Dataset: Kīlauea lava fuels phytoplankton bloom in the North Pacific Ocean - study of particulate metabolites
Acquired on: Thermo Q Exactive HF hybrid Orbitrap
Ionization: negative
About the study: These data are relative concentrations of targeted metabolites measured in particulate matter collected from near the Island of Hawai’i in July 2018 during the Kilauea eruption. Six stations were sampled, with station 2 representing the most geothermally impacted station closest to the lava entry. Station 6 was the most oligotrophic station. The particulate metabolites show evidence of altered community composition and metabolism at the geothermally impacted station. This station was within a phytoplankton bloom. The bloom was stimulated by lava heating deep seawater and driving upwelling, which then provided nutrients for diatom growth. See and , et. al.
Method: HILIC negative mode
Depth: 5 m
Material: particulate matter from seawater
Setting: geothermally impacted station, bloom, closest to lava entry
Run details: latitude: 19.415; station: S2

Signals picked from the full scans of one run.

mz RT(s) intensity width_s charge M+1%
212.075 4 1.5e8 4 1 11
210.059 4 1.7e7 3 1 10
226.054 4 1.7e6 4 1 8
182.027 4 1.5e6 3 1 7
184.007 4 1.1e6 4 - -
228.070 4 5.1e5 4 - -
61.987 5 2.1e7 5 - -
80.964 5 1.0e7 5 - -
107.035 5 3.2e6 6 - -
99.925 5 3.1e6 6 - -
83.024 5 2.8e6 6 - -
96.959 5 2.3e6 4 - -
68.013 5 1.3e6 7 - -
86.024 5 1.2e6 7 - -
82.029 5 8.3e5 5 - -
122.035 5 7.6e5 5 - -
87.008 5 5.5e5 5 - -
72.992 5 5.4e5 5 - -
72.008 5 5.1e5 8 - -
73.028 5 5.0e5 5 - -
85.028 5 4.3e5 5 - -
71.013 5 4.0e5 8 - -
85.999 7 5.0e5 4 - -
416.705 8 6.5e5 5 - -
399.702 8 6.1e5 5 - -
75.008 8 4.4e5 23 - -
80.916 9 6.8e5 14 - -
78.918 9 6.2e5 12 - -
294.831 10 3.1e6 5 1 26
212.075 11 9.1e7 556 1 11
156.012 11 7.9e6 50 1 7
226.054 12 8.3e5 40 1 19
195.905 12 6.8e5 33 - -
60.983 12 5.7e5 7 - -
194.905 13 4.2e6 35 - -
106.040 14 1.3e6 4 - -
272.884 15 6.1e5 17 - -
60.983 20 6.0e5 17 - -
60.869 20 3.9e5 7 - -
61.115 21 4.2e5 50 - -
61.001 22 6.8e5 50 - -
76.969 30 1.5e6 25 - -
106.040 35 6.2e5 5 - -
61.001 36 5.1e5 11 - -
61.987 37 3.7e6 15 - -
60.983 40 5.7e5 15 - -
60.869 41 3.9e5 9 - -
249.977 46 7.4e5 100 - -
61.987 48 3.4e6 8 - -
283.265 49 1.2e6 412 - -
61.987 53 3.6e6 8 - -
106.040 55 1.1e6 6 - -
76.969 58 1.8e6 28 - -
106.040 59 8.1e5 4 - -
60.983 62 5.9e5 16 - -
61.987 63 3.5e6 11 - -
61.115 64 4.2e5 8 - -
61.987 73 3.5e6 19 - -
106.040 75 1.1e6 6 - -
60.983 77 6.1e5 18 - -
76.969 81 1.8e6 67 - -
60.983 92 6.7e5 9 - -
144.964 93 1.4e6 5 - -
277.145 94 2.0e6 6 1 15
247.170 95 5.1e5 6 - -
61.987 96 3.4e6 5 - -
293.176 96 1.5e6 7 1 17
333.208 96 1.0e6 7 1 21
267.197 96 7.9e5 6 1 17
265.145 97 7.9e5 5 - -
199.170 98 9.4e5 6 1 16
269.212 98 5.5e5 7 - -
247.134 99 8.2e5 5 1 15
241.181 99 7.0e5 7 - -
162.982 100 1.3e6 5 - -
118.991 100 1.2e6 5 - -
60.983 100 5.8e5 10 - -
185.154 100 5.2e5 6 - -
401.088 100 4.3e5 6 - -
253.181 101 3.4e6 6 1 15
251.165 101 1.3e6 5 1 15
193.099 101 6.7e5 6 - -
171.138 102 1.5e6 7 1 9
106.040 103 2.6e6 6 - -
83.024 103 7.6e5 5 - -
107.035 103 6.2e5 10 - -
186.154 103 5.4e5 5 - -
253.145 103 4.1e5 7 - -
157.123 106 3.4e6 6 1 10
172.138 106 1.1e6 5 - -
173.118 106 4.3e5 6 - -
213.149 107 6.4e5 7 - -
329.234 108 1.6e6 9 1 21
61.987 109 3.3e6 19 - -
177.091 109 2.3e6 6 1 11
191.107 109 1.2e6 6 1 19
143.107 112 1.6e6 5 1 7
60.983 116 6.1e5 51 - -
158.911 118 8.9e5 6 - -
176.843 118 8.3e5 6 - -
180.840 118 6.0e5 6 - -
160.911 119 8.2e5 6 - -
178.842 119 6.4e5 5 - -
129.091 120 9.0e5 5 - -
242.176 121 9.5e5 6 1 16
171.102 121 6.7e5 15 - -
207.012 121 6.3e5 5 - -
391.140 124 8.4e5 6 1 22
60.983 124 4.3e5 23 - -
248.973 126 3.3e7 73 - -
61.001 126 5.9e5 7 - -
61.987 127 3.1e6 7 - -
383.096 128 8.0e5 7 1 14
199.007 130 4.5e5 6 - -
180.033 132 5.6e5 5 - -
115.075 133 2.6e6 5 - -
171.011 134 7.5e5 5 - -
91.021 135 2.2e7 5 1 2
74.990 135 3.3e6 5 - -
92.020 135 1.1e6 5 - -
93.000 135 7.6e5 5 - -
237.124 137 1.7e6 31 - -
135.044 137 8.9e5 4 - -
173.118 137 5.6e5 4 - -
546.258 137 5.4e5 4 - -
61.115 137 4.1e5 40 - -
157.086 137 3.9e5 11 - -
106.040 139 1.2e6 4 - -
101.060 139 1.0e6 6 - -
83.024 139 5.7e5 4 - -
309.102 139 5.4e5 5 - -
116.927 141 2.6e6 42 - -
61.987 142 3.6e6 16 - -
209.045 142 6.5e5 7 - -
170.996 144 5.3e5 280 - -
74.993 148 4.7e5 23 - -
61.001 148 4.4e5 8 - -
106.040 153 1.6e6 4 - -
83.024 153 5.0e5 6 - -
61.987 154 3.5e6 9 - -
60.008 156 1.4e6 206 - -
60.983 159 5.3e5 12 - -
74.993 160 4.1e5 29 - -
76.969 163 1.7e6 67 - -
61.987 170 2.9e6 16 - -
60.983 170 6.0e5 14 - -
106.040 176 5.5e5 4 - -
124.990 180 3.4e6 11 - -
96.959 180 2.1e6 12 - -
560.876 181 4.6e5 11 - -
61.987 181 2.5e6 9 - -
61.002 183 5.1e5 3 - -
116.928 184 1.8e6 16 - -
125.899 189 6.4e5 30 - -
194.868 189 4.5e5 15 - -
121.028 190 4.8e5 45 - -
61.115 190 4.6e5 13 - -
60.869 190 4.2e5 7 - -
130.930 190 3.9e5 9 - -
123.901 190 1.5e6 33 - -
114.935 191 3.3e7 11 1 2
203.869 191 1.2e7 10 1 3
294.800 191 5.7e6 10 1 5
292.802 191 4.2e6 9 - -
214.832 191 2.6e6 16 - -
212.834 191 2.5e6 15 - -
207.865 191 2.3e6 11 1 5
383.733 191 2.1e6 8 1 7
301.768 191 1.4e6 12 - -
106.040 191 1.1e6 6 - -
216.830 191 1.0e6 16 - -
210.059 191 7.4e5 22 1 10
474.664 191 5.6e5 8 - -
83.024 191 4.6e5 13 - -
285.800 191 4.5e5 12 - -
298.796 191 4.2e5 10 - -
387.730 191 4.0e5 8 - -
483.630 191 3.9e5 8 - -
61.987 192 3.2e6 25 - -
426.839 192 2.3e6 32 1 6
303.766 192 2.2e6 12 - -
381.735 192 1.4e6 7 - -
305.764 192 1.3e6 12 - -
392.699 192 1.0e6 10 - -
517.770 192 9.2e5 14 - -
394.697 192 8.5e5 11 - -
472.666 192 7.2e5 7 - -
515.772 192 6.6e5 15 - -
60.983 192 5.5e5 5 - -
390.701 192 5.2e5 11 - -
430.835 192 4.9e5 32 - -
196.866 192 4.3e5 15 - -
105.935 192 4.3e5 30 - -
481.631 192 4.2e5 9 - -
519.768 192 4.1e5 13 - -
132.867 192 4.0e5 22 - -
435.805 193 5.1e5 32 - -
74.993 193 3.9e5 82 - -
437.803 194 5.4e5 32 - -
346.872 203 5.6e5 25 - -
